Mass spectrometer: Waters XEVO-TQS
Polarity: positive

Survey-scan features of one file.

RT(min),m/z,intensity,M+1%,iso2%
18.96,227.166,1.5e7,-,-
18.96,820.302,1.4e7,-,-
18.96,820.238,1.4e7,-,-
18.96,848.336,1.4e7,-,-
18.96,808.205,1.4e7,-,-
18.96,368.169,1.4e7,-,-
18.96,796.492,1.4e7,-,-
18.96,551.224,1.4e7,-,-
18.96,121.174,1.4e7,-,-
18.96,820.558,1.3e7,-,-
18.96,836.751,1.3e7,-,-
18.96,794.316,1.3e7,-,-
18.96,796.236,1.3e7,-,-
18.96,794.252,1.3e7,-,-
18.96,88.851,1.3e7,-,-
18.96,820.174,1.3e7,-,-
18.96,823.054,1.3e7,-,-
18.96,794.508,1.3e7,-,-
18.96,484.339,1.2e7,-,-
18.96,810.637,1.2e7,-,-
18.96,227.230,1.2e7,-,-
18.96,120.598,1.2e7,-,-
18.96,794.124,1.2e7,-,-
18.96,834.191,1.2e7,-,-
18.96,226.782,1.2e7,-,-
18.96,226.654,1.2e7,-,-
18.96,810.061,1.1e7,-,-
18.96,823.630,1.1e7,-,-
18.96,838.223,1.1e7,-,-
18.96,820.110,1.1e7,-,-
18.96,553.528,1.1e7,-,-
18.98,324.262,3.6e7,-,-
18.98,324.390,3.4e7,-,-
18.98,562.105,3.0e7,-,-
18.98,822.478,2.4e7,-,-
18.98,324.518,2.2e7,-,-
18.98,822.350,2.1e7,-,-
18.98,822.158,2.1e7,-,-
18.98,836.367,1.9e7,-,-
18.98,824.398,1.9e7,-,-
18.98,824.590,1.8e7,-,-
18.98,836.239,1.7e7,-,-
18.98,121.110,1.7e7,-,-
18.98,563.001,1.6e7,-,-
18.98,823.246,1.6e7,-,-
18.98,796.364,1.6e7,-,-
18.98,810.381,1.5e7,-,-
18.98,836.111,1.5e7,-,-
18.98,226.974,1.4e7,-,-
18.98,796.428,1.3e7,-,-
18.98,794.188,1.3e7,-,-
18.98,227.294,1.3e7,-,-
18.98,838.543,1.3e7,-,-
18.98,796.172,1.3e7,-,-
18.98,794.380,1.3e7,-,-
18.98,796.620,1.2e7,-,-
18.98,848.144,1.2e7,-,-
18.98,121.238,1.2e7,-,-
18.98,324.774,1.2e7,-,-
18.98,325.350,1.2e7,-,-
18.98,563.321,1.2e7,-,-
18.98,324.646,1.1e7,-,-
18.98,825.166,1.1e7,-,-
18.98,838.159,1.1e7,-,-
18.98,794.572,1.1e7,-,-
18.98,484.019,1.1e7,-,-
19.00,561.913,2.6e7,-,-
19.00,822.222,2.3e7,-,-
19.00,822.414,2.2e7,-,-
19.00,822.606,2.1e7,-,-
19.00,824.462,2.1e7,-,-
19.00,562.937,2.0e7,-,-
19.00,822.734,2.0e7,-,-
19.00,824.270,2.0e7,-,-
19.00,824.526,1.9e7,-,-
19.00,836.431,1.8e7,-,-
19.00,836.559,1.7e7,-,-
19.00,836.623,1.7e7,-,-
19.00,836.175,1.6e7,-,-
19.00,226.910,1.6e7,-,-
19.00,836.687,1.6e7,-,-
19.00,824.078,1.6e7,-,-
19.00,823.374,1.5e7,-,-
19.00,823.310,1.4e7,-,-
19.00,824.718,1.4e7,-,-
19.00,823.438,1.4e7,-,-
19.00,838.287,1.4e7,-,-
19.00,848.400,1.4e7,-,-
19.00,820.430,1.4e7,-,-
19.00,796.556,1.4e7,-,-
19.00,825.358,1.4e7,-,-
19.00,796.300,1.3e7,-,-
19.00,823.502,1.3e7,-,-
19.00,820.366,1.3e7,-,-
19.00,822.798,1.2e7,-,-
19.00,838.607,1.2e7,-,-
19.00,796.108,1.2e7,-,-
19.00,822.030,1.2e7,-,-
19.00,848.464,1.2e7,-,-
19.00,838.351,1.2e7,-,-
19.00,834.575,1.2e7,-,-
19.00,834.511,1.2e7,-,-
19.00,825.486,1.2e7,-,-
19.00,834.255,1.1e7,-,-
19.00,848.528,1.1e7,-,-
19.00,146.840,1.1e7,-,-
19.01,562.297,3.9e7,-,-
19.01,562.489,3.1e7,-,-
19.01,562.553,2.9e7,-,-
19.01,562.041,2.9e7,-,-
19.01,562.809,2.3e7,-,-
19.01,836.303,2.0e7,-,-
19.01,836.495,1.8e7,-,-
19.01,823.182,1.5e7,-,-
19.01,553.656,1.5e7,-,-
19.01,825.230,1.4e7,-,-
19.01,823.566,1.4e7,-,-
19.01,120.982,1.3e7,-,-
19.01,825.294,1.3e7,-,-
19.01,837.135,1.3e7,-,-
19.01,825.422,1.2e7,-,-
19.01,227.102,1.2e7,-,-
19.01,824.014,1.2e7,-,-
19.01,563.257,1.1e7,-,-
19.03,562.233,3.8e7,-,-
19.03,325.030,1.2e7,-,-
19.03,105.940,1.1e7,-,-
19.05,562.745,2.6e7,-,-
19.05,323.750,2.6e7,-,-
19.05,561.721,2.4e7,-,-
19.05,106.132,1.2e7,-,-
19.07,562.169,3.3e7,-,-
19.07,292.707,1.3e7,-,-
19.07,106.068,1.2e7,-,-
19.07,105.876,1.2e7,-,-
19.07,106.004,1.2e7,-,-
19.07,106.197,1.2e7,-,-
19.07,325.158,1.1e7,-,-
19.08,562.873,2.4e7,-,-
19.08,562.681,2.3e7,-,-
19.08,553.912,1.5e7,-,-
19.08,106.260,1.1e7,-,-
19.10,562.425,3.3e7,-,-
19.10,58.961,2.8e7,-,-
19.10,58.769,2.8e7,-,-
19.10,59.217,2.6e7,-,-
19.10,58.577,2.1e7,-,-
19.10,59.281,1.8e7,-,-
19.10,144.984,1.2e7,-,-
19.12,562.361,3.6e7,-,-
19.13,58.833,3.0e7,-,-
19.13,59.153,2.9e7,-,-
19.13,58.641,2.2e7,-,-
19.13,58.513,1.7e7,-,-
19.13,563.065,1.5e7,-,-
19.13,83.155,1.4e7,-,-
19.15,58.897,2.8e7,-,-
19.15,59.025,2.7e7,-,-
19.15,82.835,1.8e7,-,-
19.15,83.091,1.6e7,-,-
19.15,553.784,1.5e7,-,-
19.15,82.643,1.2e7,-,-
19.17,181.787,7.1e7,-,-
19.17,181.723,6.5e7,-,-
19.17,83.027,1.7e7,-,-
19.17,82.771,1.7e7,-,-
19.17,82.899,1.7e7,-,-
19.17,82.963,1.6e7,-,-
19.17,82.707,1.5e7,-,-
19.17,83.219,1.4e7,-,-
19.17,182.939,1.4e7,-,-
19.17,183.259,1.3e7,-,-
19.17,82.579,1.2e7,-,-
19.17,183.387,1.2e7,-,-
19.18,182.107,9.1e7,-,-
19.18,182.043,8.6e7,-,-
19.18,181.915,8.5e7,-,-
19.18,182.235,8.4e7,-,-
19.18,181.979,8.4e7,-,-
19.18,182.171,8.4e7,-,-
19.18,181.851,7.6e7,-,-
19.18,182.299,7.6e7,-,-
19.18,182.363,6.6e7,-,-
19.18,181.595,4.6e7,-,-
19.18,182.491,2.9e7,-,-
19.18,182.875,1.8e7,-,-
19.18,182.555,1.7e7,-,-
19.18,181.531,1.5e7,-,-
19.18,183.195,1.4e7,-,-
19.18,183.067,1.4e7,-,-
19.18,183.131,1.4e7,-,-
19.18,182.619,1.3e7,-,-
19.18,183.323,1.3e7,-,-
19.18,83.283,1.2e7,-,-
19.18,182.811,1.2e7,-,-
19.18,182.747,1.1e7,-,-
19.18,182.683,1.1e7,-,-
19.20,181.659,6.1e7,-,-
19.20,182.427,4.8e7,-,-
19.20,183.003,1.4e7,-,-
